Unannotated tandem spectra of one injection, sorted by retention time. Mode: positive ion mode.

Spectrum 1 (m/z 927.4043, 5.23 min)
925.356 (234) 925.012 (240) 924.010 (310) 923.423 (183) 923.016 (999)
687.306 (209) 679.036 (177) 678.976 (247) 507.234 (196) 305.190 (323)
205.105 (171) 202.073 (171) 182.107 (240) 129.068 (310)

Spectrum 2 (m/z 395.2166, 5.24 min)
377.193 (72) 274.176 (55) 273.171 (148) 269.215 (31) 201.110 (93)
195.101 (55) 183.100 (64) 178.094 (95) 177.091 (999) 123.046 (50)
111.041 (44) 105.033 (184) 101.055 (45) 98.038 (31)

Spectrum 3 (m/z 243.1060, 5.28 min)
225.185 (922) 197.085 (999) 179.006 (538) 174.977 (563) 168.085 (589)
167.101 (512) 165.082 (563) 157.056 (538) 152.054 (743) 151.111 (563)
147.110 (640) 140.113 (589) 125.093 (615) 113.056 (589)

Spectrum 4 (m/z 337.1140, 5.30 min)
335.219 (999) 335.183 (271) 335.139 (215) 317.187 (196) 286.048 (205)
279.057 (215) 266.157 (224) 257.107 (271) 217.096 (196) 185.100 (234)
180.071 (224) 137.119 (205) 116.998 (252) 113.066 (215)

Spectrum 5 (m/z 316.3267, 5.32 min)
299.251 (70) 264.897 (68) 255.232 (141) 196.098 (68) 188.126 (68)
159.079 (68) 153.093 (68) 151.111 (68) 150.064 (65) 149.059 (999)
139.047 (70) 123.115 (68) 106.087 (200) 105.033 (380)

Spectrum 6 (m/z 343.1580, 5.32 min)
333.202 (68) 325.204 (140) 324.241 (93) 309.295 (68) 288.154 (68)
245.192 (68) 191.113 (87) 189.131 (84) 165.144 (65) 164.077 (133)
163.075 (999) 163.048 (74) 105.034 (335) 95.088 (71)

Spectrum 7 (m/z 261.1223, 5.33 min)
259.161 (513) 259.091 (999) 207.138 (640) 185.160 (487) 184.960 (487)
183.066 (615) 149.092 (615)

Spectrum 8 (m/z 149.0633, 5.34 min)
149.060 (999) 121.100 (39) 107.035 (37) 106.037 (68) 105.034 (361)
77.084 (41)

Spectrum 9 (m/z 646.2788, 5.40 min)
337.105 (999) 333.155 (29) 332.188 (25) 332.149 (85) 317.129 (24)
316.127 (76) 315.122 (338) 150.064 (86) 149.060 (752) 105.034 (111)

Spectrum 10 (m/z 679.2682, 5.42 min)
614.447 (51) 400.270 (46) 383.107 (46) 366.140 (262) 365.136 (999)
338.111 (53) 337.104 (500) 243.157 (46) 203.120 (42) 197.035 (42)
169.089 (42) 150.067 (42) 135.080 (49) 105.031 (42)

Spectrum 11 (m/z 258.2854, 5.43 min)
251.086 (343) 240.268 (703) 240.131 (406) 237.225 (359) 203.177 (421)
197.010 (359) 163.076 (999) 145.046 (437) 139.988 (328) 131.103 (406)
125.093 (343) 109.062 (375) 108.093 (359) 93.069 (359)

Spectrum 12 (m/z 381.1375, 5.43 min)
363.305 (479) 324.692 (541) 309.152 (479) 291.197 (999) 245.073 (666)
239.097 (791) 238.142 (479) 237.121 (458) 186.019 (645) 162.944 (562)
151.119 (562) 149.058 (458) 123.106 (500) 99.044 (541)

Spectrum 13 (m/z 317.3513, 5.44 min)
298.282 (25) 263.237 (26) 245.225 (33) 235.247 (27) 178.092 (25)
155.144 (25) 150.063 (144) 149.060 (999) 147.117 (31) 123.120 (42)
109.098 (26) 106.036 (56) 105.033 (257) 95.085 (24)

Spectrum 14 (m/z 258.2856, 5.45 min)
240.270 (999) 237.106 (240) 225.186 (351) 214.121 (287) 186.057 (213)
171.099 (407) 163.076 (758) 161.129 (222) 153.093 (231) 139.018 (231)
125.102 (213) 125.069 (231) 117.094 (231) 105.037 (388)

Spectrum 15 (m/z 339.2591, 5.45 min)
337.105 (999) 163.073 (25)

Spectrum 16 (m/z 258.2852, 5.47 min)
240.271 (487) 239.149 (329) 234.027 (342) 228.127 (289) 217.061 (302)
201.159 (302) 175.148 (276) 163.075 (999) 144.099 (276) 131.085 (276)
126.977 (276) 123.117 (302) 105.037 (316) 97.099 (276)

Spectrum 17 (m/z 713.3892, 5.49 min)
597.669 (881) 527.328 (705) 477.993 (705) 441.198 (675) 402.270 (675)
365.123 (734) 337.109 (822) 302.684 (852) 198.004 (675) 183.103 (675)
145.061 (705) 125.100 (793) 111.984 (734) 111.044 (999)

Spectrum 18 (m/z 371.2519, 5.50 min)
362.176 (416) 334.187 (416) 299.162 (416) 257.187 (416) 228.127 (583)
227.128 (883) 213.026 (433) 189.112 (883) 171.104 (999) 171.042 (400)
161.127 (533) 140.061 (400) 127.109 (600) 125.097 (716)

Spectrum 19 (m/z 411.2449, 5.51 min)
393.205 (771) 349.697 (828) 343.180 (714) 331.224 (999) 315.035 (657)
273.117 (685) 237.155 (685) 228.049 (628) 205.200 (685) 163.053 (771)
161.099 (628) 121.100 (742) 116.103 (657) 115.005 (685)

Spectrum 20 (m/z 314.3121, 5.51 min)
297.299 (36) 296.296 (115) 295.193 (27) 281.210 (27) 277.216 (31)
249.223 (55) 183.136 (28) 157.104 (26) 150.062 (77) 149.060 (999)
142.059 (26) 129.055 (26) 105.034 (198) 92.059 (28)

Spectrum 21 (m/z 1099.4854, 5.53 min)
1096.498 (588) 1039.427 (705) 980.413 (588) 860.373 (842) 739.316 (999)
679.321 (529) 417.241 (568) 314.200 (548) 295.162 (646) 273.165 (588)
215.100 (725) 158.102 (548) 143.089 (666) 129.068 (979)

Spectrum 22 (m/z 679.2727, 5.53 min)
679.278 (73) 547.419 (56) 528.032 (60) 425.300 (56) 377.246 (56)
366.143 (105) 365.134 (999) 351.872 (71) 350.195 (56) 338.113 (103)
337.105 (494) 209.120 (54) 163.073 (49) 95.086 (58)

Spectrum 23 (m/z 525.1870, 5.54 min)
489.679 (702) 489.357 (702) 473.299 (783) 471.342 (837) 340.222 (837)
326.023 (648) 209.043 (648) 189.090 (917) 155.104 (837) 151.109 (648)
149.058 (648) 125.097 (756) 123.080 (648) 105.071 (999)

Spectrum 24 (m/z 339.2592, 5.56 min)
337.229 (61) 337.104 (999) 322.208 (41) 317.175 (27) 305.259 (34)
299.171 (39) 287.247 (41) 265.194 (32) 248.058 (39) 217.128 (34)
172.942 (36) 163.074 (63) 143.085 (39) 111.012 (34)

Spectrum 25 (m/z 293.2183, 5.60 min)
277.210 (277) 276.200 (297) 275.196 (465) 258.196 (247) 239.177 (356)
223.132 (415) 215.036 (247) 177.127 (257) 170.120 (237) 161.132 (257)
151.113 (999) 131.049 (237) 121.063 (237) 108.058 (228)

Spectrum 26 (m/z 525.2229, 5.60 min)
511.317 (488) 441.717 (511) 420.178 (555) 337.163 (511) 297.133 (533)
267.030 (666) 223.146 (533) 211.126 (511) 209.125 (577) 207.134 (488)
203.183 (488) 175.159 (533) 145.099 (999) 124.048 (488)

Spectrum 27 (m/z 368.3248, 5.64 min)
366.140 (999) 350.114 (193) 316.126 (219) 307.262 (903) 303.154 (193)
284.182 (202) 260.203 (228) 241.727 (245) 201.077 (193) 163.152 (202)
121.100 (386) 109.106 (184) 106.087 (386) 106.046 (210)

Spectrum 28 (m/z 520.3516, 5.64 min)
502.332 (270) 384.693 (153) 205.123 (159) 185.087 (247) 184.072 (999)
163.075 (423) 149.023 (147) 147.108 (153) 124.999 (400) 123.120 (147)
117.074 (147) 105.034 (223) 104.106 (417) 104.083 (147)

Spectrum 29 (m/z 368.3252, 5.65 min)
366.139 (999) 331.181 (102) 309.268 (139) 308.267 (446) 307.262 (713)
304.242 (106) 278.214 (102) 268.159 (106) 267.203 (102) 181.060 (106)
179.140 (180) 153.098 (106) 123.075 (98) 106.087 (299)

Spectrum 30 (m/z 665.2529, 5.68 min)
663.409 (68) 611.420 (88) 488.268 (75) 365.140 (68) 352.125 (190)
351.120 (999) 338.095 (90) 337.104 (563) 321.209 (104) 320.258 (59)
264.172 (59) 245.055 (63) 193.117 (59) 106.076 (56)

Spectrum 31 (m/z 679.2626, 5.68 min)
677.367 (96) 539.812 (82) 366.139 (405) 365.135 (999) 352.128 (151)
351.118 (463) 338.108 (259) 337.107 (437) 308.208 (87) 304.783 (82)
211.060 (84) 179.003 (76) 149.060 (73) 146.094 (79)

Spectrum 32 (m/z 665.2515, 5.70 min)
611.331 (54) 500.379 (54) 456.120 (58) 365.131 (60) 352.125 (307)
351.120 (940) 339.112 (121) 338.105 (350) 337.105 (999) 335.217 (90)
329.081 (50) 318.840 (50) 142.073 (50) 121.100 (50)

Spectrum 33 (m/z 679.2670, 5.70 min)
660.170 (50) 635.691 (54) 501.714 (50) 367.141 (69) 366.138 (196)
365.137 (637) 353.123 (67) 352.123 (263) 351.120 (999) 338.111 (168)
337.106 (409) 295.176 (52) 133.109 (50) 93.067 (56)

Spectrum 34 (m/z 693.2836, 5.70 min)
659.407 (101) 454.329 (94) 451.186 (101) 367.148 (97) 367.090 (97)
366.137 (161) 365.137 (999) 352.125 (131) 351.120 (699) 322.186 (97)
291.169 (112) 272.226 (94) 191.044 (97) 107.047 (97)

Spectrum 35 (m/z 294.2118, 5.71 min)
279.230 (714) 278.219 (714) 277.214 (714) 277.177 (785) 277.085 (678)
275.197 (749) 247.205 (999) 226.108 (714) 221.157 (678) 219.174 (714)
185.141 (678) 151.155 (749) 142.121 (714) 107.049 (785)

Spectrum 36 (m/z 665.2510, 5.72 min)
650.419 (93) 646.480 (93) 597.246 (108) 510.284 (93) 353.076 (128)
352.120 (333) 351.121 (983) 349.121 (97) 346.840 (105) 338.107 (147)
337.104 (999) 308.219 (93) 273.108 (97) 244.156 (101)

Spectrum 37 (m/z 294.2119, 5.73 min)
279.230 (564) 277.217 (999) 277.184 (897) 247.198 (718) 247.163 (589)
244.169 (845) 231.131 (615) 223.128 (564) 219.203 (615) 170.979 (692)
141.077 (666) 119.085 (589) 112.033 (564) 107.092 (718)

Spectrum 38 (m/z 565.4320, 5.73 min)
563.331 (115) 404.194 (75) 385.688 (72) 304.155 (75) 297.229 (80)
296.301 (129) 295.208 (158) 294.202 (999) 293.992 (80) 280.264 (72)
273.943 (72) 175.148 (72) 139.086 (83) 121.076 (80)

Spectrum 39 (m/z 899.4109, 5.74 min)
897.394 (885) 818.404 (885) 606.954 (856) 506.196 (856) 359.197 (713)
337.211 (970) 316.180 (999) 296.292 (913) 249.165 (713) 235.148 (885)
175.075 (742) 173.094 (913) 169.102 (771) 92.059 (771)

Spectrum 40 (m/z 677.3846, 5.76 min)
675.406 (53) 549.724 (50) 491.303 (48) 435.322 (65) 418.143 (50)
367.136 (65) 366.141 (241) 365.135 (999) 344.153 (48) 339.111 (134)
338.109 (199) 337.104 (646) 333.202 (69) 163.076 (88)

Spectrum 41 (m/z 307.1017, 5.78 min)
292.196 (133) 291.195 (999) 263.201 (161) 245.191 (123) 205.158 (138)
179.108 (110) 171.102 (167) 165.092 (256) 163.074 (874) 153.091 (264)
135.079 (113) 125.096 (126) 109.100 (154) 105.034 (223)

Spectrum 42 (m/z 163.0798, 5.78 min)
143.094 (56) 132.111 (73) 130.996 (56) 125.991 (53) 118.074 (79)
115.054 (56) 106.037 (324) 105.034 (999) 95.931 (62)

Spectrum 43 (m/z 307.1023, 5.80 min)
292.195 (136) 291.196 (471) 263.199 (144) 260.200 (92) 242.160 (104)
219.139 (128) 195.089 (100) 179.106 (136) 175.119 (108) 164.086 (164)
163.076 (999) 139.112 (120) 105.032 (336) 97.965 (88)

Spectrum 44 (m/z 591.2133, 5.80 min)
589.385 (84) 547.344 (57) 429.349 (53) 385.114 (57) 338.102 (53)
337.109 (55) 308.097 (202) 307.094 (999) 263.123 (59) 227.161 (55)
193.081 (62) 180.006 (55) 164.084 (55) 163.076 (81)

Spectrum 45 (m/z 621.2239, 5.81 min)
534.632 (85) 534.287 (82) 469.727 (73) 459.813 (82) 440.214 (92)
349.920 (79) 338.106 (155) 337.104 (999) 335.180 (120) 333.061 (79)
251.102 (82) 200.133 (76) 183.101 (82) 121.068 (76)

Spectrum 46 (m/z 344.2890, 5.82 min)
342.367 (81) 327.238 (64) 313.245 (60) 307.225 (69) 283.264 (86)
257.168 (67) 239.236 (136) 169.068 (60) 164.079 (88) 163.075 (999)
137.128 (57) 109.102 (86) 106.050 (210) 105.033 (258)

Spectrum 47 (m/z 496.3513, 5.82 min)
493.227 (157) 487.868 (207) 478.333 (148) 395.231 (128) 258.103 (167)
234.033 (133) 195.075 (138) 187.083 (133) 184.073 (999) 175.150 (123)
169.056 (118) 124.999 (217) 105.110 (133) 104.108 (261)

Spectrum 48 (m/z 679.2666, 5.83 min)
677.403 (49) 677.371 (64) 548.256 (45) 367.140 (51) 366.140 (209)
365.224 (52) 365.137 (999) 343.195 (46) 338.108 (185) 337.104 (567)
313.206 (40) 281.107 (40) 251.146 (38) 147.045 (45)

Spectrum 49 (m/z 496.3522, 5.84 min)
494.331 (96) 479.334 (111) 478.330 (370) 363.695 (68) 339.130 (65)
313.150 (68) 280.128 (75) 258.102 (70) 184.073 (999) 181.156 (65)
166.063 (101) 124.999 (191) 105.111 (118) 104.107 (624)

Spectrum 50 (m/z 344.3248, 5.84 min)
297.303 (138) 284.944 (89) 284.266 (240) 283.262 (471) 248.249 (81)
239.236 (89) 192.096 (85) 169.120 (97) 164.081 (138) 163.075 (999)
106.085 (162) 106.048 (89) 106.032 (81) 105.035 (333)

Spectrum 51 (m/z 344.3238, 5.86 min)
341.345 (53) 325.141 (56) 285.013 (56) 283.262 (176) 257.085 (63)
208.107 (63) 164.081 (89) 163.075 (999) 149.134 (63) 149.057 (56)
133.100 (65) 106.087 (203) 106.036 (60) 105.033 (379)

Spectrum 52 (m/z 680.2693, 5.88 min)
678.327 (34) 677.461 (31) 677.336 (39) 526.229 (34) 461.259 (36)
367.144 (76) 366.141 (234) 365.135 (999) 365.092 (32) 338.108 (111)
337.209 (56) 337.104 (744) 204.142 (32) 145.106 (30)

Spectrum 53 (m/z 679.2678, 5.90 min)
677.336 (53) 659.339 (39) 625.398 (28) 367.137 (35) 366.139 (250)
365.136 (948) 353.200 (27) 339.108 (51) 338.264 (28) 338.109 (186)
337.200 (45) 337.104 (999) 335.182 (45) 335.152 (43)

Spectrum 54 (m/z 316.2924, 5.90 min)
308.680 (65) 298.276 (62) 293.150 (65) 256.233 (153) 255.231 (373)
211.200 (88) 156.101 (65) 149.060 (557) 127.078 (72) 108.095 (60)
107.089 (85) 106.086 (999) 106.040 (62) 105.034 (168)

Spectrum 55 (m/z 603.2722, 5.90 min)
483.748 (90) 435.675 (77) 366.138 (295) 365.136 (999) 347.651 (83)
341.165 (86) 331.122 (80) 312.179 (86) 262.115 (83) 261.110 (579)
259.101 (80) 227.128 (99) 163.073 (86) 132.910 (90)

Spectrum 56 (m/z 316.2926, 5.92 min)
314.340 (84) 300.291 (64) 299.277 (61) 298.274 (77) 256.235 (71)
255.228 (351) 150.062 (90) 149.059 (999) 144.057 (71) 107.855 (71)
106.085 (512) 105.033 (422) 95.084 (90)

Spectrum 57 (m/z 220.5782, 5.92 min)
218.071 (228) 215.025 (133) 209.065 (999) 200.062 (82) 197.013 (76)
196.026 (79) 191.050 (85) 180.996 (73) 180.004 (120) 179.003 (190)
160.992 (126) 150.984 (76) 132.970 (98) 105.034 (708)

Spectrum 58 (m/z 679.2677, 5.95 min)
677.315 (31) 623.420 (31) 539.382 (34) 489.314 (30) 381.197 (57)
367.151 (28) 366.138 (234) 365.136 (999) 339.113 (51) 338.164 (30)
338.110 (264) 337.106 (907) 336.262 (32) 141.068 (32)

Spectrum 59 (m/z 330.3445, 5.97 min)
315.176 (78) 313.329 (251) 312.325 (466) 294.318 (82) 285.131 (56)
279.225 (50) 264.134 (46) 239.042 (48) 225.221 (56) 186.086 (46)
150.062 (78) 149.059 (999) 106.038 (88) 105.034 (235)

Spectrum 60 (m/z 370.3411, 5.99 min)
359.438 (169) 353.309 (136) 353.267 (558) 323.154 (143) 310.306 (188)
310.280 (305) 309.279 (999) 291.268 (149) 268.258 (143) 265.052 (143)
251.237 (240) 173.128 (149) 139.049 (143) 106.086 (272)

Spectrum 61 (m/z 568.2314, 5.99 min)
564.875 (32) 551.183 (25) 535.326 (25) 421.369 (21) 385.125 (49)
343.108 (23) 342.104 (206) 341.103 (677) 194.088 (70) 193.086 (532)
150.064 (155) 149.060 (999) 106.037 (25) 105.034 (392)

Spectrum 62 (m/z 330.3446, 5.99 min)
315.173 (77) 313.322 (118) 312.322 (401) 311.056 (77) 297.174 (71)
294.312 (97) 275.190 (77) 271.231 (71) 253.224 (68) 177.027 (65)
150.060 (212) 149.061 (999) 137.094 (65) 105.033 (389)

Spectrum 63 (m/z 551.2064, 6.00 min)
509.992 (26) 386.123 (30) 342.109 (57) 341.102 (91) 338.101 (36)
194.089 (53) 193.087 (437) 163.076 (41) 151.064 (58) 150.063 (133)
149.059 (999) 145.097 (28) 106.036 (82) 105.034 (247)

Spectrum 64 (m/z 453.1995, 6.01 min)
451.306 (660) 390.215 (773) 389.732 (490) 348.156 (717) 201.170 (452)
177.112 (471) 166.093 (452) 151.058 (434) 145.049 (452) 141.114 (434)
133.085 (999) 131.046 (471) 119.079 (434) 100.971 (434)

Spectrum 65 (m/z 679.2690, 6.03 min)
676.325 (92) 675.303 (55) 512.658 (52) 367.147 (72) 366.136 (218)
365.194 (61) 365.136 (999) 362.132 (54) 338.205 (54) 338.112 (96)
337.204 (85) 337.103 (571) 335.217 (61) 106.040 (46)

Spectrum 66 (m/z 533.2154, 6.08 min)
521.149 (30) 504.141 (34) 503.138 (137) 399.112 (91) 381.101 (81)
364.126 (24) 363.130 (110) 362.128 (999) 163.076 (127) 105.034 (136)

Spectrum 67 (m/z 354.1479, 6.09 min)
344.100 (371) 307.078 (314) 294.118 (457) 283.102 (357) 263.095 (542)
239.048 (314) 237.060 (328) 199.044 (300) 164.079 (357) 163.073 (999)
163.027 (300) 116.050 (343) 106.035 (600) 105.033 (500)

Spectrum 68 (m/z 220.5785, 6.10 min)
218.067 (366) 215.020 (250) 210.063 (170) 209.065 (993) 200.061 (236)
197.012 (136) 195.050 (102) 179.004 (290) 164.078 (162) 163.076 (480)
161.996 (94) 160.991 (150) 106.036 (182) 105.033 (999)

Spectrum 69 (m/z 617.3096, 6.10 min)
614.831 (675) 436.759 (675) 382.228 (756) 381.109 (999) 362.125 (756)
353.264 (675) 257.168 (648) 231.053 (648) 231.028 (675) 178.988 (783)
170.109 (729) 149.063 (675) 124.084 (729) 105.033 (999)

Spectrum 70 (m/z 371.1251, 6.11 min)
354.340 (62) 353.272 (62) 313.054 (49) 311.063 (72) 310.091 (71)
191.022 (51) 177.090 (46) 164.080 (69) 163.075 (554) 135.115 (48)
111.084 (49) 106.037 (64) 105.034 (999) 75.108 (55)

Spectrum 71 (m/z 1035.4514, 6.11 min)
711.284 (99) 695.280 (185) 694.279 (448) 693.277 (999) 589.251 (97)
571.234 (164) 423.173 (132) 405.165 (232) 387.152 (181) 369.138 (292)
354.132 (88) 351.130 (175) 163.074 (90) 105.034 (148)

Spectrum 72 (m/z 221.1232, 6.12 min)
218.070 (82) 215.024 (211) 209.065 (181) 197.009 (130) 182.997 (82)
179.000 (119) 164.077 (174) 163.074 (372) 160.990 (262) 150.989 (78)
123.042 (75) 107.045 (78) 106.038 (201) 105.032 (999)

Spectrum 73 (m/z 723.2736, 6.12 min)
384.112 (28) 383.109 (175) 382.114 (185) 381.111 (999)

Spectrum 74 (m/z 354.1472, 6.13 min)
352.320 (132) 318.184 (144) 303.203 (120) 303.069 (132) 294.118 (126)
293.119 (215) 231.056 (120) 188.107 (144) 165.085 (150) 164.079 (132)
163.077 (305) 111.115 (156) 106.036 (132) 105.033 (999)

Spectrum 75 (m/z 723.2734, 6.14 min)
682.672 (24) 539.751 (32) 427.103 (35) 385.225 (24) 384.116 (53)
383.111 (170) 382.112 (230) 381.110 (999) 365.134 (38) 260.081 (26)
253.071 (27) 227.149 (26) 211.913 (26) 97.099 (27)

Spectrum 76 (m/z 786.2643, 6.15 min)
716.463 (111) 513.734 (114) 467.274 (111) 463.108 (301) 462.110 (999)
445.098 (179) 444.095 (980) 365.134 (168) 340.071 (248) 197.011 (198)
163.075 (133) 160.995 (187) 135.087 (118) 105.033 (175)

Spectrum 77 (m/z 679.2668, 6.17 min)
367.140 (45) 366.137 (316) 365.136 (999) 339.113 (23) 338.109 (81)
337.104 (601)

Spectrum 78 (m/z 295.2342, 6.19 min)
293.212 (141) 278.218 (293) 277.215 (999) 259.206 (264) 257.246 (136)
249.224 (120) 241.194 (133) 151.112 (363) 147.115 (214) 135.117 (141)
133.100 (154) 125.095 (123) 107.083 (154) 105.071 (133)

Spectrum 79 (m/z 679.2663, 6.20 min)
367.145 (42) 366.137 (239) 365.136 (999) 355.214 (24) 338.108 (93)
337.199 (62) 337.103 (357) 319.193 (28) 243.104 (24) 233.170 (22)
187.148 (23) 143.104 (22) 109.102 (23) 95.084 (23)

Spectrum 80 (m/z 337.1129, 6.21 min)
335.217 (175) 335.126 (999) 321.134 (123) 316.102 (133) 307.072 (128)
255.141 (137) 238.068 (114) 237.115 (114) 193.155 (114) 148.123 (128)
137.096 (104) 121.100 (118) 109.100 (109) 91.056 (118)

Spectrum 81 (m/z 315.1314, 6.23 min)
279.235 (48) 187.137 (51) 169.120 (55) 168.139 (60) 166.088 (46)
164.116 (53) 151.067 (60) 151.023 (48) 150.063 (78) 149.060 (999)
149.027 (58) 125.131 (97) 105.033 (217) 97.101 (46)

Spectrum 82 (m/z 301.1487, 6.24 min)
263.233 (684) 261.111 (389) 247.085 (481) 245.081 (999) 199.170 (462)
134.107 (370) 123.115 (407) 120.081 (444) 119.083 (426) 113.022 (444)
111.115 (426) 104.982 (407) 103.075 (370) 85.049 (370)

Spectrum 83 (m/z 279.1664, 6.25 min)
272.156 (22) 263.238 (40) 245.228 (24) 239.079 (22) 205.090 (39)
189.164 (26) 151.110 (33) 150.028 (104) 149.023 (999) 125.133 (22)
121.100 (21) 121.029 (140) 119.085 (26) 107.086 (21)

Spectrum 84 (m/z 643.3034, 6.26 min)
641.427 (47) 640.399 (51) 440.869 (43) 413.278 (43) 366.139 (362)
365.137 (999) 343.216 (62) 301.212 (43) 280.171 (45) 215.085 (41)
203.016 (49) 131.085 (45) 117.074 (51) 116.054 (53)

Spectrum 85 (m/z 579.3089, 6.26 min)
579.312 (199) 577.363 (98) 577.323 (148) 477.250 (85) 405.230 (82)
357.213 (79) 337.204 (113) 337.104 (107) 319.201 (76) 313.224 (91)
302.144 (126) 301.140 (999) 213.124 (79) 118.076 (85)

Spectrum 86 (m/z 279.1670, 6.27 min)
205.089 (42) 167.034 (27) 151.027 (21) 150.027 (134) 149.023 (999)
121.029 (111) 93.033 (25)

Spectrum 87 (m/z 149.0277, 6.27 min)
130.006 (118) 125.966 (129) 123.086 (112) 122.032 (400) 121.029 (999)
107.049 (123) 106.036 (364) 105.034 (306) 93.032 (212)

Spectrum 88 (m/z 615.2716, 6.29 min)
613.409 (63) 597.425 (108) 596.415 (60) 477.285 (36) 339.113 (48)
338.107 (233) 337.105 (999) 336.225 (38) 301.139 (68) 253.128 (35)
228.204 (68) 227.202 (231) 221.141 (49) 105.033 (62)

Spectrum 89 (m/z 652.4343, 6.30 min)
649.800 (113) 596.396 (121) 452.230 (105) 417.094 (93) 363.161 (117)
343.188 (93) 338.107 (222) 337.103 (999) 236.063 (101) 229.086 (109)
184.074 (238) 163.086 (97) 137.131 (105) 105.035 (93)

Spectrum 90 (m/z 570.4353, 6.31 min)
568.007 (92) 567.870 (92) 553.396 (313) 540.495 (100) 432.212 (155)
403.307 (122) 299.812 (92) 293.161 (88) 283.198 (107) 279.167 (236)
277.217 (96) 227.199 (999) 221.132 (88) 149.021 (122)

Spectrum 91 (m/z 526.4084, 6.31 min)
524.395 (73) 511.376 (94) 510.367 (85) 509.370 (253) 302.137 (76)
277.237 (85) 228.204 (262) 227.200 (999) 188.159 (88) 184.065 (70)
177.111 (70) 125.000 (70) 109.106 (85) 106.064 (70)

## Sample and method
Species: Homo sapiens
Instrument: maXis
Preparation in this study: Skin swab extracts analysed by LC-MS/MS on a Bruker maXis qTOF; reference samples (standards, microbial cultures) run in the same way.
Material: skin swab
Dataset: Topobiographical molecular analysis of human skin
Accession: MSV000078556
